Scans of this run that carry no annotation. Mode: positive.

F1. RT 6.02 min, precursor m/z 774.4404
Mass | intensity
---: | ---:
180.1008 | 36
206.0770 | 7
210.1095 | 7
303.1890 | 7
305.1883 | 7
345.1814 | 19
357.1803 | 68
358.1830 | 15
430.3321 | 6
468.1634 | 12
468.2488 | 12
469.1640 | 6
469.2524 | 9
470.2609 | 17
482.2643 | 35
483.2715 | 14
490.3462 | 13
491.3543 | 10
593.3283 | 21
595.3477 | 6
614.3300 | 6
649.3572 | 83
650.3575 | 18
651.3597 | 6
740.2863 | 7
772.3546 | 7
772.4206 | 7
774.4406 | 100

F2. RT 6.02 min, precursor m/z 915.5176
Mass | intensity
---: | ---:
180.1022 | 12
303.1688 | 6
305.1854 | 10
343.1654 | 24
373.1683 | 8
430.3318 | 12
431.3317 | 6
466.2286 | 7
468.2498 | 31
469.2489 | 7
490.3501 | 34
498.2610 | 9
508.2398 | 9
509.2425 | 6
591.3057 | 6
593.3299 | 12
633.3245 | 29
634.3276 | 14
758.4116 | 81
759.4116 | 46
760.4188 | 14
790.4245 | 7
881.4765 | 9
883.4977 | 100
884.4996 | 39
885.5036 | 16
913.4977 | 9
915.5166 | 94

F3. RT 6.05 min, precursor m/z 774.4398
Mass | intensity
---: | ---:
126.0970 | 10
129.1044 | 9
168.1056 | 11
180.1018 | 41
181.1060 | 13
206.0781 | 10
229.1512 | 10
293.1830 | 9
301.1577 | 9
345.1726 | 9
357.1774 | 67
358.1835 | 19
361.1486 | 12
463.1491 | 9
466.2106 | 11
468.1598 | 29
468.2466 | 9
469.2531 | 11
470.2624 | 12
482.2596 | 25
483.2614 | 9
490.3512 | 17
593.3359 | 18
629.3068 | 9
649.3543 | 48
650.3582 | 30
772.3491 | 11
774.4468 | 100

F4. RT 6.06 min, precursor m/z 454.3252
Mass | intensity
---: | ---:
95.0618 | 4
107.0869 | 3
110.0716 | 36
112.1102 | 3
120.0824 | 4
126.0935 | 9
144.0824 | 6
156.0776 | 32
157.0788 | 6
166.0815 | 6
168.1004 | 4
180.1027 | 3
181.1216 | 4
229.1558 | 4
255.2107 | 4
267.1150 | 3
310.1402 | 5
317.1969 | 3
328.1309 | 3
343.1612 | 3
365.2857 | 3
393.3009 | 4
408.3179 | 18
409.3190 | 8
410.3289 | 5
420.2385 | 4
452.3067 | 6
454.3247 | 100

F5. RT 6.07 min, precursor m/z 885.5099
Mass | intensity
---: | ---:
180.1017 | 5
201.1197 | 5
229.1153 | 3
303.1716 | 3
343.1629 | 7
344.1698 | 5
421.2234 | 3
430.3302 | 4
466.2328 | 4
468.2477 | 5
490.3526 | 6
508.2369 | 3
591.3220 | 6
592.3170 | 6
593.3229 | 3
595.3515 | 7
634.3393 | 4
635.3405 | 3
642.4005 | 5
686.3844 | 3
758.3228 | 3
758.4108 | 6
759.4126 | 6
760.4294 | 16
761.4276 | 8
882.4917 | 3
883.4910 | 44
885.5090 | 100

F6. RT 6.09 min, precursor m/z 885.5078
Mass | intensity
---: | ---:
166.0817 | 2
180.1033 | 2
293.1859 | 2
343.1650 | 9
344.1651 | 2
466.2299 | 2
467.2321 | 2
468.2480 | 4
469.2537 | 2
490.3537 | 2
491.3594 | 2
589.3029 | 3
590.3205 | 2
591.3110 | 4
593.3262 | 3
595.3488 | 2
633.3263 | 2
634.3312 | 4
635.3497 | 3
642.3992 | 2
758.4129 | 3
759.4117 | 4
760.4249 | 14
761.4269 | 10
762.4330 | 4
882.4807 | 2
883.4907 | 25
885.5099 | 100

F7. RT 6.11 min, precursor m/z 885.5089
Mass | intensity
---: | ---:
180.0998 | 1
343.1637 | 12
344.1669 | 3
424.2605 | 1
466.2322 | 2
468.2471 | 6
469.2507 | 4
561.3074 | 1
591.3171 | 3
592.3203 | 2
593.3312 | 3
594.3351 | 1
595.3458 | 2
633.3286 | 2
634.3339 | 1
635.3397 | 3
636.3466 | 1
642.3986 | 1
686.3889 | 1
715.4250 | 1
758.4144 | 1
759.4138 | 3
760.4258 | 18
761.4295 | 8
762.4342 | 2
881.4760 | 1
883.4913 | 14
885.5098 | 100

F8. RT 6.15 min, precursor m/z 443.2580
Mass | intensity
---: | ---:
124.0754 | 4
126.0916 | 35
127.0943 | 5
138.0541 | 4
150.0909 | 8
152.0684 | 8
164.0726 | 7
166.0856 | 4
168.1022 | 13
180.1015 | 13
225.1368 | 8
266.1221 | 4
269.0801 | 4
283.1474 | 4
298.1300 | 6
299.1718 | 6
301.1508 | 4
313.1546 | 5
325.1513 | 5
328.1382 | 4
331.1616 | 4
343.1631 | 100
344.1669 | 27
345.1743 | 4
377.2143 | 4
381.2135 | 4
414.2256 | 4
436.2248 | 4

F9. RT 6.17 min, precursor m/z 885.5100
Mass | intensity
---: | ---:
180.1001 | 1
343.1647 | 12
344.1666 | 3
345.1761 | 1
466.2321 | 1
467.2390 | 1
468.2477 | 7
469.2489 | 3
470.2574 | 1
591.3157 | 1
592.3170 | 1
593.3323 | 3
594.3344 | 1
595.3389 | 1
633.3292 | 1
634.3333 | 1
635.3420 | 3
636.3426 | 1
758.4063 | 1
759.4170 | 2
760.4272 | 17
761.4307 | 9
762.4335 | 2
763.4389 | 1
883.4934 | 7
885.5109 | 100

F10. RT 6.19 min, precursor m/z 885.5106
Mass | intensity
---: | ---:
343.1645 | 11
344.1687 | 3
456.2450 | 1
466.2330 | 1
467.2381 | 1
468.2483 | 7
469.2512 | 2
470.2587 | 1
591.3159 | 2
592.3149 | 1
593.3305 | 2
594.3343 | 1
595.3440 | 1
633.3280 | 1
634.3327 | 1
635.3440 | 3
636.3423 | 1
642.4033 | 1
686.3916 | 1
687.3937 | 1
758.4031 | 2
759.4170 | 2
760.4265 | 16
761.4304 | 9
762.4342 | 2
882.4949 | 1
883.4933 | 10
885.5108 | 100

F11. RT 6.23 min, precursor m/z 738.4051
Mass | intensity
---: | ---:
126.0917 | 3
180.1019 | 100
181.1037 | 11
293.1836 | 3
305.1836 | 12
306.1893 | 3
309.1429 | 4
434.2279 | 34
435.2307 | 9
436.2287 | 2
595.3551 | 3

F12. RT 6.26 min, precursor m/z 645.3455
Mass | intensity
---: | ---:
126.0904 | 5
166.0837 | 4
168.1028 | 5
180.1017 | 100
181.1048 | 16
206.0818 | 3
210.1118 | 4
232.1009 | 4
303.1682 | 10
304.1689 | 4
305.1840 | 10
310.1273 | 7
331.1599 | 3
335.1972 | 3
342.2148 | 6
344.1805 | 3
375.1365 | 4
384.2213 | 5
400.2221 | 3
402.2344 | 5
432.2029 | 4
435.2102 | 7
458.2260 | 3
500.2234 | 5
518.2761 | 4
527.3186 | 4
609.3309 | 4
643.3178 | 3

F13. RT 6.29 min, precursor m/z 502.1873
Mass | intensity
---: | ---:
122.0273 | 47
123.0786 | 43
137.0610 | 42
138.0909 | 50
157.1078 | 43
159.1148 | 47
161.1318 | 57
163.1074 | 43
164.1049 | 47
166.0832 | 40
175.1477 | 68
180.0997 | 96
189.1299 | 41
196.0943 | 55
209.1134 | 42
212.0650 | 47
233.0592 | 41
252.1235 | 46
269.1519 | 56
273.2204 | 49
282.1366 | 59
291.2060 | 41
346.1839 | 44
359.1489 | 43
359.1895 | 57
441.3038 | 42
444.3107 | 100
500.3619 | 93

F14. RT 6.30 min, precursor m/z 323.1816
Mass | intensity
---: | ---:
95.0901 | 6
102.0199 | 6
108.0792 | 11
116.0568 | 7
131.0834 | 8
134.0959 | 6
138.0888 | 7
138.1289 | 6
159.1148 | 6
166.1241 | 7
180.1000 | 28
182.1371 | 7
184.1058 | 7
187.0963 | 8
189.0149 | 7
189.0423 | 7
195.0713 | 7
195.1130 | 7
195.9673 | 9
196.1311 | 11
197.1348 | 6
213.0892 | 6
218.0508 | 6
229.1533 | 11
263.0865 | 7
270.1780 | 6
299.2421 | 7
323.1804 | 100

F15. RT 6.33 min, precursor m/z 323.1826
Mass | intensity
---: | ---:
108.0785 | 7
124.0808 | 10
131.0810 | 8
133.1022 | 7
144.1148 | 9
145.0720 | 7
154.9575 | 7
155.0615 | 7
162.1010 | 8
163.0579 | 9
163.1062 | 7
169.1053 | 17
180.1022 | 25
196.1257 | 11
197.1382 | 11
201.1412 | 7
202.0936 | 7
206.1310 | 7
213.0892 | 7
215.1832 | 8
217.1178 | 7
220.0390 | 8
236.0247 | 7
258.1332 | 7
266.1077 | 7
275.0577 | 7
281.0877 | 7
323.1823 | 100

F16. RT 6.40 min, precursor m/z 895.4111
Mass | intensity
---: | ---:
126.0928 | 24
168.1022 | 62
180.1024 | 60
185.0711 | 23
255.1500 | 28
293.1821 | 39
305.1861 | 42
368.1800 | 40
430.2693 | 47
442.1265 | 100
443.1300 | 28
474.1900 | 23
567.2108 | 23
595.3507 | 29
596.3553 | 25
609.2141 | 35
734.3051 | 72
735.3109 | 42
752.3123 | 35
753.3103 | 22
772.4042 | 25
877.3965 | 69
878.4094 | 52
879.4022 | 40
881.4792 | 22
892.4418 | 25
895.4108 | 28
895.4205 | 34

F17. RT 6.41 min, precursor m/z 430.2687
Mass | intensity
---: | ---:
136.1130 | 100
140.1069 | 22
150.0895 | 20
161.1353 | 49
163.1115 | 17
166.0828 | 17
168.1013 | 14
180.1026 | 38
228.1275 | 15
240.1412 | 12
243.1475 | 61
244.1492 | 14
255.2101 | 25
259.1775 | 27
271.2005 | 26
273.2174 | 27
274.2287 | 17
285.1617 | 19
286.1411 | 43
287.1794 | 13
303.1670 | 96
304.1719 | 25
305.1823 | 21
368.2260 | 25
412.3221 | 16
414.3322 | 45
428.2509 | 42
430.2684 | 16

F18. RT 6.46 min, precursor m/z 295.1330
Mass | intensity
---: | ---:
91.0549 | 3
93.0716 | 3
103.0547 | 10
107.0504 | 86
108.0527 | 7
121.0657 | 100
122.0687 | 6
133.0636 | 3
145.0649 | 8
147.0807 | 22
148.0823 | 3
149.0600 | 18
171.0802 | 7
173.0596 | 13
187.0748 | 6
188.0817 | 3
295.1302 | 3

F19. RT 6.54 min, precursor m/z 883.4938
Mass | intensity
---: | ---:
180.1012 | 5
299.1354 | 3
303.1722 | 3
343.1638 | 14
344.1711 | 4
368.1858 | 2
456.2562 | 3
466.2312 | 22
467.2357 | 10
468.2473 | 11
469.2493 | 4
490.3514 | 8
591.3092 | 11
592.3189 | 6
593.3312 | 15
594.3324 | 4
595.3460 | 3
631.3092 | 2
633.3253 | 4
634.3276 | 2
756.3892 | 6
757.3943 | 3
758.4106 | 22
759.4164 | 11
760.4218 | 11
761.4284 | 4
881.4782 | 31
883.4936 | 100

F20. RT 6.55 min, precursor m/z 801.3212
Mass | intensity
---: | ---:
150.0895 | 9
166.0900 | 11
168.0972 | 8
180.1011 | 41
303.1646 | 9
305.1813 | 8
362.1381 | 9
470.2586 | 11
491.3488 | 11
493.1484 | 15
513.3106 | 10
520.1522 | 8
526.1685 | 10
538.1732 | 13
593.3276 | 10
640.2174 | 9
651.2452 | 16
658.2239 | 75
659.2175 | 24
660.2204 | 14
663.2537 | 11
676.2371 | 34
677.2515 | 19
783.3096 | 75
784.3103 | 35
785.3239 | 20
798.3839 | 9
801.3190 | 100

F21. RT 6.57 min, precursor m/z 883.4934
Mass | intensity
---: | ---:
180.1008 | 5
343.1652 | 14
412.3109 | 4
430.2737 | 3
430.3290 | 7
456.2517 | 3
466.2321 | 24
467.2354 | 7
468.2458 | 19
469.2453 | 3
490.3500 | 12
491.3491 | 4
591.3162 | 9
592.3247 | 4
593.3305 | 18
594.3376 | 5
595.3503 | 3
634.3288 | 3
635.3414 | 4
756.3895 | 5
757.4000 | 5
758.4109 | 27
759.4180 | 12
760.4241 | 10
761.4299 | 5
880.4659 | 5
881.4809 | 25
883.4929 | 100

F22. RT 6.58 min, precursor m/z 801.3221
Mass | intensity
---: | ---:
166.0846 | 14
180.1004 | 62
229.1186 | 14
289.1537 | 15
305.1892 | 25
343.1643 | 14
344.1525 | 20
368.1829 | 24
373.2402 | 14
406.1888 | 20
430.3337 | 25
490.3485 | 36
491.3584 | 16
538.1672 | 21
595.3558 | 20
596.8058 | 19
641.2332 | 17
642.2565 | 14
651.2589 | 23
658.2329 | 51
659.2238 | 29
660.2350 | 20
675.2661 | 15
676.2415 | 16
765.2809 | 17
783.3094 | 90
784.3117 | 38
801.3256 | 100

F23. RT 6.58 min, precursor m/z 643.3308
Mass | intensity
---: | ---:
126.0919 | 18
180.1010 | 100
181.1068 | 16
206.0799 | 27
223.1069 | 50
224.0912 | 82
225.0928 | 18
262.1041 | 14
264.1237 | 10
290.1545 | 11
291.1734 | 17
293.1859 | 13
301.1545 | 18
303.1682 | 54
304.1701 | 20
305.1850 | 36
308.1161 | 12
342.0848 | 11
361.1742 | 14
400.2183 | 13
433.1971 | 15
434.2009 | 14
484.2384 | 17
490.2653 | 13
516.2330 | 14
518.2443 | 16
611.2496 | 13
641.3531 | 12

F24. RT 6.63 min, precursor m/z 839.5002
Mass | intensity
---: | ---:
180.1008 | 5
181.1025 | 4
229.1105 | 3
245.1358 | 2
293.1840 | 3
402.1938 | 4
453.2079 | 3
467.2404 | 4
470.2643 | 5
490.3512 | 5
513.1620 | 3
517.3186 | 4
534.2721 | 3
545.2791 | 4
546.3508 | 3
589.3339 | 5
590.3389 | 9
591.3505 | 3
595.3480 | 6
596.3527 | 3
642.4093 | 5
643.4046 | 4
714.4213 | 9
715.4275 | 18
716.4319 | 9
717.4385 | 7
837.4890 | 6
839.5022 | 100

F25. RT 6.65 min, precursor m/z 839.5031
Mass | intensity
---: | ---:
168.0972 | 3
180.1033 | 6
200.1377 | 2
343.1591 | 3
402.1917 | 2
420.2053 | 2
422.2414 | 3
430.3276 | 3
465.2640 | 2
468.2517 | 3
517.3165 | 6
518.3112 | 3
545.2812 | 4
548.2422 | 2
575.3151 | 2
589.3376 | 7
590.3431 | 8
591.3456 | 3
593.3351 | 2
595.3521 | 4
642.4034 | 9
714.4153 | 4
715.4278 | 14
715.5152 | 2
716.4290 | 15
717.4398 | 3
837.4870 | 5
839.5032 | 100

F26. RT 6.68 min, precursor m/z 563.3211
Mass | intensity
---: | ---:
168.0991 | 4
180.1015 | 100
181.1107 | 4
246.0709 | 5
255.1506 | 12
256.1462 | 3
257.1619 | 4
301.1518 | 9
305.1839 | 3
333.1824 | 4
348.2024 | 4
362.2205 | 12
363.2282 | 3
365.2269 | 3
377.2447 | 16
378.2462 | 4
403.2228 | 3
420.2256 | 41
421.2321 | 31
422.2379 | 18
439.1505 | 4
527.2998 | 6
528.2905 | 3
543.3174 | 3
544.3566 | 3
545.3096 | 17
546.3120 | 11
561.3398 | 9

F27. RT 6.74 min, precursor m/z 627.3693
Mass | intensity
---: | ---:
150.0915 | 10
180.1018 | 26
192.1014 | 55
193.1035 | 20
210.1110 | 100
211.1174 | 16
212.1147 | 7
289.1536 | 8
293.1903 | 6
301.1540 | 7
313.1548 | 6
325.0999 | 7
329.1453 | 7
335.1969 | 33
336.1958 | 10
343.1618 | 6
344.1683 | 10
401.1695 | 7
428.1639 | 6
446.1703 | 6
468.2492 | 13
469.2510 | 10
482.1693 | 6
593.3281 | 8
594.3393 | 7
595.3455 | 6
624.0336 | 19
625.3403 | 11

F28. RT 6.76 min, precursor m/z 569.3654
Mass | intensity
---: | ---:
123.0823 | 3
126.0902 | 4
138.0941 | 2
164.1090 | 3
166.0849 | 3
168.1055 | 3
180.1014 | 100
181.1050 | 15
182.1057 | 2
211.0998 | 2
237.1714 | 3
241.0843 | 2
269.0800 | 2
300.1845 | 3
305.1857 | 10
306.1876 | 2
313.1762 | 2
334.2092 | 2
343.1842 | 3
369.1542 | 4
383.1245 | 2
448.1409 | 3
487.7362 | 3
526.2147 | 2
532.3813 | 2
550.2830 | 2
551.2350 | 2
567.3899 | 4

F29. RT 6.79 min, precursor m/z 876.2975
Mass | intensity
---: | ---:
126.0554 | 53
127.0670 | 26
166.0891 | 25
180.1010 | 100
198.0724 | 27
200.0644 | 23
240.0904 | 27
243.1431 | 25
258.0964 | 27
276.1064 | 45
277.1095 | 29
293.1822 | 54
305.1826 | 31
315.1695 | 25
407.2439 | 23
431.1181 | 27
431.2977 | 23
438.1562 | 28
445.2114 | 24
464.2121 | 25
497.2226 | 26
585.3098 | 30
586.2979 | 24
595.3459 | 30
754.3749 | 24
857.3361 | 25
873.4236 | 55
874.4182 | 80

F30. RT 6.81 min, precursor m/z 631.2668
Mass | intensity
---: | ---:
126.0929 | 7
164.0706 | 6
166.0872 | 9
168.1056 | 7
180.1023 | 25
210.1110 | 6
253.1285 | 8
255.1425 | 6
279.1130 | 13
283.1088 | 18
285.1590 | 32
297.1203 | 24
311.1390 | 15
312.1375 | 6
368.1069 | 11
402.1763 | 7
418.2151 | 7
444.1892 | 11
445.1875 | 6
462.2013 | 56
463.2032 | 10
488.1688 | 60
489.1714 | 19
506.1796 | 100
507.1795 | 38
508.1884 | 11
613.2628 | 7
631.2618 | 24

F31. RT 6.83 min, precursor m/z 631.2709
Mass | intensity
---: | ---:
133.0669 | 10
146.0603 | 8
164.0705 | 7
180.1013 | 21
192.0990 | 7
193.1022 | 9
210.1092 | 11
253.1306 | 8
265.0973 | 6
279.1115 | 18
280.1162 | 9
281.1221 | 9
283.1085 | 14
285.1580 | 33
297.1227 | 26
298.1273 | 7
311.1403 | 22
401.1717 | 8
402.1747 | 8
444.1889 | 22
462.1997 | 76
463.2027 | 30
488.1707 | 45
489.1726 | 14
506.1788 | 100
507.1823 | 28
508.1825 | 8
613.2651 | 8

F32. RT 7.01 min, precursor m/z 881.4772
Mass | intensity
---: | ---:
126.0540 | 8
129.1066 | 6
136.0799 | 7
180.1015 | 12
271.1680 | 6
286.1487 | 6
303.1668 | 6
305.1904 | 6
333.1367 | 6
343.1653 | 7
344.1679 | 6
370.2028 | 9
462.2085 | 7
464.2148 | 100
465.2180 | 26
466.2155 | 7
467.2304 | 9
468.2494 | 10
469.2401 | 7
589.3033 | 55
590.3017 | 27
591.3060 | 8
593.3287 | 19
595.3528 | 8
658.6940 | 6
756.3888 | 9
879.4515 | 6
881.4753 | 60

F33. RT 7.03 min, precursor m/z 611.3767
Mass | intensity
---: | ---:
126.0925 | 4
180.1012 | 6
194.1171 | 100
195.1196 | 16
293.1867 | 3
319.1983 | 24
320.2051 | 4
468.2459 | 3

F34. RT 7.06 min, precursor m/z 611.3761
Mass | intensity
---: | ---:
134.0956 | 4
168.1011 | 3
180.1033 | 5
194.1174 | 100
195.1202 | 16
293.1868 | 2
319.1992 | 19
320.2036 | 5
344.1755 | 2
468.2441 | 4
469.2482 | 4
593.3306 | 3
609.3950 | 2
611.3721 | 3

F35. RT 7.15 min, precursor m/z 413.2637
Mass | intensity
---: | ---:
95.0816 | 9
107.0838 | 11
119.0848 | 11
121.0999 | 9
131.0855 | 12
133.1002 | 10
135.0415 | 9
144.0765 | 8
145.1000 | 19
147.1148 | 11
149.1149 | 9
157.0989 | 12
159.1143 | 10
161.1314 | 13
163.1098 | 9
189.1632 | 9
213.1662 | 13
230.1170 | 9
252.1283 | 10
253.1566 | 8
263.1962 | 10
268.1202 | 9
339.2629 | 9
357.2768 | 11
377.2819 | 9
382.2306 | 9
395.2986 | 11
413.2634 | 100

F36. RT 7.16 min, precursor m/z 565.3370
Mass | intensity
---: | ---:
122.0976 | 12
123.1071 | 7
126.0927 | 9
133.0623 | 7
134.1012 | 7
136.1156 | 8
149.0800 | 11
150.0899 | 9
166.0873 | 7
173.1299 | 9
180.1022 | 100
181.1067 | 14
222.1103 | 7
257.1586 | 7
261.1581 | 26
262.1557 | 7
273.1581 | 34
274.1627 | 7
275.1723 | 19
276.1703 | 6
277.1516 | 8
291.1707 | 13
325.2044 | 8
327.1909 | 10
442.2194 | 22
547.3497 | 7
549.4045 | 6
563.3528 | 23

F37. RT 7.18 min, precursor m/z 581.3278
Mass | intensity
---: | ---:
130.0682 | 3
136.1128 | 3
162.0909 | 3
162.1114 | 4
180.1030 | 4
213.0703 | 3
245.1274 | 4
255.1464 | 8
257.1580 | 6
258.1691 | 4
286.1431 | 4
287.1422 | 4
348.2036 | 3
349.1986 | 3
363.2186 | 3
397.2305 | 3
421.2264 | 10
422.2334 | 10
508.2665 | 4
523.3259 | 6
524.3166 | 4
546.3060 | 5
562.3777 | 3
563.3146 | 17
564.3244 | 6
565.3323 | 3
579.3457 | 6
581.3278 | 100

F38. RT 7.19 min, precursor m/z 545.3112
Mass | intensity
---: | ---:
133.1022 | 34
134.1028 | 27
145.0960 | 27
168.1010 | 55
180.1014 | 100
181.0850 | 31
187.1432 | 28
201.1697 | 30
215.1396 | 33
229.1572 | 35
251.1984 | 26
255.1404 | 27
263.1584 | 29
273.1825 | 28
291.1562 | 30
299.1741 | 34
335.2285 | 27
348.2030 | 43
373.2213 | 30
422.2422 | 33
423.2402 | 29
469.2290 | 31
511.3171 | 31
527.3325 | 50
528.3206 | 35
529.3210 | 32
529.3501 | 30
543.3268 | 99

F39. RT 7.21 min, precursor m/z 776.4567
Mass | intensity
---: | ---:
180.1017 | 87
181.1045 | 15
286.1415 | 6
303.1695 | 5
305.1852 | 12
359.1957 | 22
360.2007 | 8
484.2783 | 100
485.2815 | 28
486.2843 | 5
490.3470 | 4

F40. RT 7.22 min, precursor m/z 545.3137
Mass | intensity
---: | ---:
125.0592 | 12
156.0855 | 11
180.1006 | 33
181.1188 | 16
187.1575 | 10
199.1537 | 11
205.0637 | 11
220.1807 | 11
237.1497 | 13
247.1648 | 10
252.1559 | 11
255.1499 | 26
256.1323 | 100
261.1186 | 13
269.0851 | 10
299.1798 | 14
300.1817 | 14
363.1714 | 11
383.2975 | 10
385.1700 | 10
413.2350 | 10
421.1980 | 12
421.3291 | 11
422.2602 | 14
497.2743 | 10
511.2926 | 12
529.3389 | 12
543.3242 | 39

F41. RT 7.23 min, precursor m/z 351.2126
Mass | intensity
---: | ---:
105.0711 | 15
120.0789 | 11
143.0854 | 13
148.0815 | 14
157.1029 | 21
171.1182 | 10
173.0881 | 10
173.1258 | 15
175.0601 | 11
181.0724 | 10
191.1084 | 17
205.0951 | 15
206.0910 | 16
223.1527 | 14
229.1182 | 14
236.1277 | 17
240.1242 | 13
241.1251 | 22
243.1312 | 10
246.1358 | 13
259.1222 | 11
266.2859 | 11
289.1011 | 11
334.2346 | 11
336.2942 | 13
349.1936 | 12
349.2944 | 14
351.2135 | 100

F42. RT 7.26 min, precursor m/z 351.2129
Mass | intensity
---: | ---:
119.0883 | 13
121.0995 | 11
133.0990 | 12
135.1211 | 17
144.0847 | 10
145.0960 | 14
171.0466 | 10
171.1104 | 11
180.1095 | 14
203.1064 | 14
206.0596 | 13
222.1099 | 20
229.1205 | 12
233.1047 | 15
240.1109 | 13
241.1219 | 10
249.0881 | 10
258.1140 | 11
266.2845 | 11
271.7374 | 10
289.0967 | 11
293.2246 | 11
308.1222 | 22
309.1631 | 12
336.2953 | 20
349.2084 | 14
349.2719 | 11
351.2125 | 100

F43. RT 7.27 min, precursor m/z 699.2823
Mass | intensity
---: | ---:
126.0930 | 2
137.0273 | 4
180.1010 | 6
209.1173 | 3
275.1723 | 3
286.1429 | 4
287.1442 | 3
289.1561 | 3
293.1714 | 2
308.1285 | 5
351.2173 | 3
352.2315 | 3
363.1487 | 3
411.2464 | 3
413.2603 | 9
414.2673 | 3
415.2718 | 4
479.2406 | 3
503.2453 | 5
529.2560 | 2
562.2538 | 18
563.2622 | 20
564.2632 | 11
565.2790 | 3
571.2749 | 3
696.4325 | 4
697.4402 | 3
699.2815 | 100

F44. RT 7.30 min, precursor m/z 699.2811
Mass | intensity
---: | ---:
137.0273 | 9
168.1001 | 6
180.1036 | 16
217.1600 | 7
257.1296 | 6
279.1722 | 10
286.1457 | 7
289.1546 | 9
293.1814 | 12
308.1250 | 57
309.1299 | 12
325.1418 | 7
357.2804 | 8
384.2186 | 7
397.2702 | 6
411.2522 | 12
412.2567 | 12
413.2681 | 11
415.2807 | 26
425.2616 | 6
562.2585 | 16
563.2621 | 25
564.2693 | 13
565.2911 | 8
578.2927 | 6
697.4033 | 6
697.4451 | 10
699.2799 | 100

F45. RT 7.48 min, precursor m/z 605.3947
Mass | intensity
---: | ---:
180.1019 | 32
309.2574 | 42
325.2571 | 18
337.2499 | 32
355.2630 | 63
356.2654 | 21
373.2732 | 37
392.2490 | 87
392.7506 | 47
393.2474 | 23
400.2430 | 56
400.7455 | 54
401.2500 | 100
401.7480 | 86
402.2572 | 32
409.2500 | 89
409.7498 | 36
410.2545 | 54
410.7598 | 20
418.2555 | 26
418.7545 | 20
426.2524 | 19
426.7531 | 19
427.2141 | 45
429.2284 | 22
445.2241 | 42
447.2412 | 36
605.3898 | 25

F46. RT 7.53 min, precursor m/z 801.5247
Mass | intensity
---: | ---:
373.2705 | 2
411.2493 | 100
412.2521 | 28
413.2654 | 97
414.2680 | 19
415.2696 | 3
431.2747 | 3

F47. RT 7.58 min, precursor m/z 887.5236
Mass | intensity
---: | ---:
166.0843 | 7
168.1019 | 4
180.1013 | 63
181.1053 | 6
291.1716 | 4
293.1847 | 9
303.1677 | 21
304.1711 | 6
305.1849 | 49
306.1892 | 8
345.1759 | 5
411.2477 | 4
413.2683 | 5
430.2671 | 100
431.2705 | 32
458.2623 | 6
468.2446 | 4
470.2612 | 58
471.2643 | 24
472.2652 | 5
495.3278 | 4
498.3171 | 4
499.3077 | 4
501.2922 | 4
595.3467 | 63
596.3510 | 24
597.3536 | 9
885.5057 | 4

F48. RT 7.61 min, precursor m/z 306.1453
Mass | intensity
---: | ---:
108.0775 | 9
180.1003 | 9
195.0933 | 10
202.0995 | 13
208.0997 | 10
209.1064 | 35
210.1145 | 14
211.1209 | 11
215.1086 | 10
216.1139 | 76
217.1236 | 26
221.1053 | 8
223.1203 | 31
224.1249 | 8
225.1201 | 20
235.1225 | 11
236.1310 | 11
237.1174 | 21
239.1166 | 7
246.1242 | 100
247.1293 | 16
253.1306 | 28
255.1311 | 14
258.1175 | 7
265.1360 | 7
267.1299 | 17
276.1339 | 72
304.2619 | 9

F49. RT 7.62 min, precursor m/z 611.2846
Mass | intensity
---: | ---:
126.0919 | 1
149.1062 | 1
165.0890 | 1
168.1015 | 1
180.1011 | 3
181.1034 | 1
194.1198 | 2
215.1628 | 1
223.1676 | 1
257.1629 | 1
263.1285 | 1
287.0545 | 1
293.1878 | 1
295.2158 | 1
312.1531 | 1
345.1748 | 1
357.1444 | 1
468.2556 | 1
479.2387 | 2
551.2610 | 1
552.2720 | 3
553.2732 | 3
593.3190 | 1
608.4728 | 1
609.2596 | 1
609.3332 | 1
609.4063 | 3
611.2844 | 100

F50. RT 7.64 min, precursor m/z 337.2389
Mass | intensity
---: | ---:
107.0855 | 60
111.1382 | 35
117.0498 | 32
119.0865 | 51
122.1003 | 34
131.0643 | 39
135.0819 | 36
141.0682 | 38
147.1164 | 64
148.0766 | 35
166.9820 | 34
180.0996 | 45
181.0510 | 36
181.1072 | 59
195.1075 | 37
212.1276 | 40
222.1121 | 58
236.0860 | 35
239.1199 | 33
242.0739 | 33
246.1438 | 34
263.1591 | 33
280.2649 | 100
295.0952 | 36
302.1731 | 36
322.0963 | 33
330.1504 | 37
335.2362 | 99

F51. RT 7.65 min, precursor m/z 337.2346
Mass | intensity
---: | ---:
99.0467 | 12
114.0926 | 12
124.0742 | 12
145.0960 | 13
147.1145 | 14
160.0803 | 12
162.0985 | 15
171.1507 | 15
175.0758 | 12
190.1359 | 14
193.1166 | 13
205.1322 | 13
207.1409 | 12
220.0921 | 14
222.0955 | 14
235.1389 | 14
236.2327 | 15
239.0645 | 13
240.0687 | 13
248.1718 | 18
253.1375 | 15
260.1130 | 12
268.0689 | 13
280.2619 | 26
287.0516 | 14
306.1610 | 13
335.2312 | 27
337.2330 | 100

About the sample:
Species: Homo sapiens
Instrument: maXis
Material: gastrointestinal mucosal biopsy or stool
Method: aqueous extract, maXis
Data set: Human dataset
Repository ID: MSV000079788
